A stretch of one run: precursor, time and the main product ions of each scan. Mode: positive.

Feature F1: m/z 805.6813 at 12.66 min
strong (>30%): 805.679
medium (5-30%): 184.091
weak (<5%): 113.144 193.185 205.063 213.241 225.106 257.270 301.324 382.231 386.221 422.185 447.829 714.558

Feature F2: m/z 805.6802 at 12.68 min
strong (>30%): 805.683
weak (<5%): 168.079 169.218 170.216 184.087 185.104 263.250 301.293 330.329 337.302 377.335 419.767 463.401 678.012

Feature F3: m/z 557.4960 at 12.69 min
strong (>30%): 557.495
medium (5-30%): 177.131
weak (<5%): 77.080 111.083 133.094 153.040 251.944 273.104 289.187 291.216 346.343 351.031 377.250 385.292

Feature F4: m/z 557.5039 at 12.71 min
strong (>30%): 557.503
medium (5-30%): 133.101 221.181 333.228 421.298 555.509
weak (<5%): 104.120 111.098 167.057 248.182 334.230 389.082 477.894 492.580

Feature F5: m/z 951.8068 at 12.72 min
strong (>30%): 951.803
weak (<5%): 117.107 133.105 136.076 177.138 405.939 418.239 424.097 450.271 537.816 563.540 606.694 723.578 783.710

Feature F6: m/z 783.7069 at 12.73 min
strong (>30%): 169.214 184.097
medium (5-30%): 97.112 111.128 113.144 147.000 213.243 257.275 258.288 285.331 301.312 302.320 345.368 457.352

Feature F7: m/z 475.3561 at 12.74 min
strong (>30%): 251.081 307.148 363.216
medium (5-30%): 109.085 115.984 124.100 163.091 252.084 259.834 263.965 308.157 309.152 346.250 364.222

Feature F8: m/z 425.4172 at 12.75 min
strong (>30%): 156.997 185.035 189.032 425.415
medium (5-30%): 141.040 143.019 175.007 177.009 181.051 182.054 185.013 191.025 203.058 253.112

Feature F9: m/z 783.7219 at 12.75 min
strong (>30%): 169.215 184.097
medium (5-30%): 113.151 117.111 125.152 173.139 185.098 197.252 213.250 301.315 329.097 359.362 433.423 455.422

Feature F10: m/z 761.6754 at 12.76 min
strong (>30%): 184.097 761.673
medium (5-30%): 185.102
weak (<5%): 125.016 166.094 186.102

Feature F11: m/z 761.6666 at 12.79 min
strong (>30%): 184.096 761.659
medium (5-30%): 185.099
weak (<5%): 125.013 186.098

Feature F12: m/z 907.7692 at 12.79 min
strong (>30%): 907.775
weak (<5%): 111.131 169.219 213.242 220.139 220.192 259.275 268.046 287.318 490.257 497.334 694.194 792.717 797.285

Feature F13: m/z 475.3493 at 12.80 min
strong (>30%): 251.078 307.146 363.215
medium (5-30%): 115.997 147.105 165.013 198.975 202.003 208.967 220.744 252.083 308.151 364.227 365.215

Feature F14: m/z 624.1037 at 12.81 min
strong (>30%): 622.101
medium (5-30%): 394.016 478.045 540.067 558.084
weak (<5%): 126.006 290.964 414.027 416.019 456.037 476.048 541.072 624.103

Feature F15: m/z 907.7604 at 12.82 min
strong (>30%): 907.754
weak (<5%): 132.089 175.150 177.140 184.093 251.212 257.271 283.030 324.276 578.582 586.086 632.216 897.885 900.592

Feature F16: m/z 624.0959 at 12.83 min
strong (>30%): 622.091
medium (5-30%): 394.010 540.060 558.070
weak (<5%): 333.984 351.995 414.019 416.015 456.032 476.040 478.036 541.065 624.091

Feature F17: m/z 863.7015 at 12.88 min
strong (>30%): 863.704
medium (5-30%): 184.091
weak (<5%): 156.990 169.038 169.207 175.143 260.947 295.035 308.058 435.144 454.715 478.341 522.559 731.060

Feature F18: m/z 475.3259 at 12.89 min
strong (>30%): 251.064 307.132 308.137 363.198
medium (5-30%): 101.091 124.026 155.024 252.063 297.814 321.270 325.147 339.218 341.323 364.199

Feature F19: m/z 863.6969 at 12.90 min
strong (>30%): 863.695
medium (5-30%): 264.286
weak (<5%): 111.129 155.193 169.039 191.111 233.146 262.959 267.010 313.364 389.267 397.919 425.163 448.009

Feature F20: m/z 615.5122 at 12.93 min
strong (>30%): 615.512
medium (5-30%): 129.098 140.087 177.124 243.067 293.197 329.260 339.159 346.894 352.279 385.283 475.155 558.201 570.298

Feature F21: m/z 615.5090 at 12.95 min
strong (>30%): 615.508
medium (5-30%): 97.114 161.141 165.104 255.112 299.265 301.152 312.285 428.283 499.707 557.174 565.184 592.093 612.446

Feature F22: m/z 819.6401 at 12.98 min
strong (>30%): 819.638
medium (5-30%): 184.078 188.128 286.144 322.190 356.207 385.294 483.340 520.288 526.195 526.742 630.047 633.603 796.651

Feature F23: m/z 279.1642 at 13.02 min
strong (>30%): 149.027
medium (5-30%): 93.050 112.843 129.080 151.042 156.099 168.096 185.102 187.928 203.090 220.893 245.231 250.955 261.117

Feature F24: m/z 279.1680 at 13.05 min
strong (>30%): 149.028
medium (5-30%): 97.858 136.839 143.049 147.121 168.110 190.078 198.929 199.109 207.151 220.063 224.122 231.112 248.053

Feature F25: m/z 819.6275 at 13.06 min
strong (>30%): 819.628
medium (5-30%): 123.120 136.073 175.131 184.080 185.081 196.955 213.229 257.254 368.310 382.063 509.320 633.577 803.475

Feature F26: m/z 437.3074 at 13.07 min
strong (>30%): 113.003 149.026 169.030
medium (5-30%): 91.055 94.995 101.076 114.005 126.066 127.084 149.060 153.096 266.282 311.140 335.807

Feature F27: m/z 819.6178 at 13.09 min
strong (>30%): 819.618
medium (5-30%): 109.103 144.973 184.073 385.286 520.259 557.336
weak (<5%): 164.933 194.106 296.907 350.963 373.355 384.256 559.436

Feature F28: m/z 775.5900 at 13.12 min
strong (>30%): 184.074 775.587
medium (5-30%): 126.138 185.075 239.241 282.316 295.144 302.079 311.117 337.267 339.289 413.254 413.290 730.905

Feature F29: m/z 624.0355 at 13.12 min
strong (>30%): 622.029
medium (5-30%): 540.003 558.014
weak (<5%): 393.971 413.975 415.972 455.985 457.980 475.994 477.985 541.008 624.032

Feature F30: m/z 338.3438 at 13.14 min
strong (>30%): 93.068 97.066 109.106 111.079 121.107 123.125 128.105 149.130 156.140 163.150 187.944 213.235 321.310 338.344

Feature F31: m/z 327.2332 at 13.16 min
strong (>30%): 327.236
medium (5-30%): 67.987 102.094 117.090 149.023 163.116 196.088 197.141 202.869 220.864 233.906 268.262 283.166 303.297

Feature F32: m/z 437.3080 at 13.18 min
strong (>30%): 113.003 149.027
medium (5-30%): 114.005 141.976 145.971 148.986 150.034 156.996 158.997 169.027 296.122 313.160 357.802 394.411

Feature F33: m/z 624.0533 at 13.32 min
strong (>30%): 622.050
medium (5-30%): 456.001 478.005 540.024 558.033
weak (<5%): 289.956 351.971 373.978 393.983 413.989 415.984 476.007 541.028 624.054

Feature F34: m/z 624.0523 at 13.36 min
strong (>30%): 622.049
medium (5-30%): 478.007 540.023 558.034
weak (<5%): 331.961 393.983 413.993 415.982 456.004 476.007 541.027 624.057

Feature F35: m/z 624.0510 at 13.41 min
strong (>30%): 622.047
medium (5-30%): 478.003 540.022 558.030
weak (<5%): 331.964 351.972 393.983 413.991 415.986 455.997 476.008 541.023 624.048

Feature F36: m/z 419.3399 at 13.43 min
strong (>30%): 149.030
medium (5-30%): 105.077 137.079 146.989 150.030 172.134 179.048 184.084 194.071 217.970 309.308 319.171 361.226 417.398

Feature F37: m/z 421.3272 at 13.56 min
strong (>30%): 365.264 421.326
medium (5-30%): 147.133 149.028 153.066 159.009 167.129 175.012 184.080 203.114 251.081 292.322 309.199 366.257

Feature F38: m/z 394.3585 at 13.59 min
strong (>30%): 394.358
medium (5-30%): 134.101 322.262 323.269
weak (<5%): 133.091 135.104 236.147 250.162 251.176 266.936 281.201 282.241 284.308 324.279

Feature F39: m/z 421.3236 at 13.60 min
strong (>30%): 365.259 421.323
medium (5-30%): 121.026 149.026 177.011 192.020 199.016 203.024 215.059 221.082 244.127 253.081 309.197 366.248

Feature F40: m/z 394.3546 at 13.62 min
strong (>30%): 394.354
medium (5-30%): 134.099 322.258 323.266
weak (<5%): 135.101 149.025 210.132 282.229 283.225 324.270 336.278 337.275

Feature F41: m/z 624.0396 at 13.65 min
strong (>30%): 622.038
medium (5-30%): 393.977 413.981 477.997 540.012 558.024
weak (<5%): 289.945 331.957 415.978 455.991 475.997 541.018 624.038

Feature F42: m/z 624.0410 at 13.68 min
strong (>30%): 622.037
medium (5-30%): 477.996 540.013
weak (<5%): 331.957 351.969 393.975 413.984 415.980 455.992 476.002 541.012 558.026 624.038

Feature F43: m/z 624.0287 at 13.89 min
strong (>30%): 622.027
medium (5-30%): 455.983 477.989 540.004 558.015
weak (<5%): 331.952 393.970 413.978 415.970 475.992 541.007 624.030

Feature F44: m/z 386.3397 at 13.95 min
strong (>30%): 386.339
medium (5-30%): 100.999 114.094 121.096 139.110 163.156 177.176 187.106 203.146 235.158 246.181 248.169 338.343 370.313

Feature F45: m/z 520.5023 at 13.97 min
strong (>30%): 169.025 264.265
medium (5-30%): 94.063 97.006 124.111 161.129 190.903 252.268 265.265 282.273 307.109 363.171 419.226 443.792

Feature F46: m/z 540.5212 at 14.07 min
strong (>30%): 264.263
medium (5-30%): 252.262 253.257 256.254 265.269 266.281 267.285 282.274 283.277 284.291 302.298 522.509 523.505
weak (<5%): 257.257

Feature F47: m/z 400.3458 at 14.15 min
strong (>30%): 400.344
medium (5-30%): 128.965 129.060 148.108 151.072 197.052 215.058 219.097 253.960 265.125 284.254 308.091 342.260 382.353

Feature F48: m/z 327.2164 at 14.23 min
strong (>30%): 327.217
medium (5-30%): 115.964 153.036 158.962 194.866 213.886 215.880 219.136 240.165 283.122 284.237 294.183 296.056 325.199

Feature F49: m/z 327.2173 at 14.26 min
strong (>30%): 327.217
medium (5-30%): 115.962 148.019 155.046 192.873 195.102 220.872 222.848 230.858 239.108 243.884 243.915 283.188 325.191

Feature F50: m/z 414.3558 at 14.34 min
strong (>30%): 414.356
medium (5-30%): 53.019 116.049 119.079 128.058 172.111 180.037 183.187 204.076 247.188 313.096 350.207 367.389 398.333

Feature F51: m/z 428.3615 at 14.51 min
strong (>30%): 428.361
medium (5-30%): 149.119 158.968 163.959 168.085 185.989 199.133 241.041 246.172 246.207 283.193 315.243 316.161 425.341

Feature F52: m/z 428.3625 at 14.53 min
strong (>30%): 428.362
medium (5-30%): 157.099 426.265 426.329
weak (<5%): 155.003 173.131 178.986 255.823 271.074 284.082 286.217 296.942 361.066 413.334

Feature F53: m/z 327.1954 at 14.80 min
strong (>30%): 327.192
medium (5-30%): 115.952 157.089 201.106 218.863 228.871 237.105 239.061 243.862 251.881 252.885 283.162 311.189 325.179

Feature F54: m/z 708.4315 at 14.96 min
strong (>30%): 495.213 551.261 552.271 607.319 608.323 663.373 664.388
medium (5-30%): 439.168 440.154 496.215 497.207 607.411 609.320 665.399

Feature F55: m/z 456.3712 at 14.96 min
strong (>30%): 456.367
medium (5-30%): 135.061 190.120 234.284 245.150 246.163 273.173 321.200 371.811 372.117 394.226 414.987 440.366 454.293

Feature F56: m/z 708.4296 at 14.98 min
strong (>30%): 495.209 496.215 551.266 552.270 607.320 608.324 663.376 664.382
medium (5-30%): 383.091 439.154 553.272 554.276 609.324 665.368

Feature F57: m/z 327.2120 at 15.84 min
strong (>30%): 327.213
medium (5-30%): 153.120 162.092 176.112 203.878 210.877 215.880 216.888 233.888 234.874 263.885 310.292 325.147 325.198

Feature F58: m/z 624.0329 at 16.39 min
strong (>30%): 622.029
medium (5-30%): 477.990 540.004 558.016
weak (<5%): 331.955 351.962 393.971 413.978 415.976 455.987 457.984 475.995 624.033

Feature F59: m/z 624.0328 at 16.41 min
strong (>30%): 622.030
medium (5-30%): 393.969 477.988 540.005 558.017
weak (<5%): 289.943 351.959 413.977 415.973 455.986 457.981 475.990 541.012 624.026

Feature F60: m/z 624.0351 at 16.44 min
strong (>30%): 622.028
medium (5-30%): 393.972 477.988 540.006 558.016
weak (<5%): 290.924 331.951 351.962 413.976 415.973 455.985 475.992 541.004 624.034

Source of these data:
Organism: Homo sapiens
Mass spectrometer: maXis
Preparation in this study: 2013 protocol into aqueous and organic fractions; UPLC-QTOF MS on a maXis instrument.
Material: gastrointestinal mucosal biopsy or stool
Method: aqueous extract, maXis
Title: Human dataset
Tags: Human, Gastrointestinal tract
